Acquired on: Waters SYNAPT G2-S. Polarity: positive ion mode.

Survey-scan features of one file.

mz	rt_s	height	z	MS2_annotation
182.081	90	1.3e4	-
150.092	93	1.3e5	-
262.165	93	4.9e4	-	CAR 5:0;O, C12H23NO5 [M+H]+
144.066	93	3.5e4	-
226.069	93	2.0e4	-
168.066	93	2.0e4	-
338.087	93	1.8e4	-
198.075	93	1.8e4	-
438.196	93	1.7e4	-
283.140	97	6.3e4	-
162.022	97	3.2e4	-
312.116	97	1.6e4	-
262.018	97	1.5e4	-
166.073	102	3.5e4	-
136.040	102	1.3e4	-
245.150	105	1.4e5	-
254.102	105	1.4e5	1
239.100	105	4.0e4	1
212.091	105	2.9e4	-
112.076	105	2.6e4	-
267.134	105	2.2e4	-
283.128	105	1.6e4	-
282.146	105	1.4e4	-
310.176	105	1.3e4	-
301.139	105	1.3e4	-
127.040	111	1.6e6	-
303.071	111	5.0e5	-
298.092	111	9.5e4	-
181.097	111	8.2e4	-
120.081	111	8.1e4	-
163.087	111	5.4e4	-
366.118	111	4.4e4	-
281.149	111	4.1e4	-
122.060	111	3.0e4	-
126.092	111	2.4e4	-
253.117	111	2.1e4	-
172.097	111	2.1e4	-
245.097	111	2.0e4	-
192.102	111	1.7e4	-
210.113	111	1.6e4	-
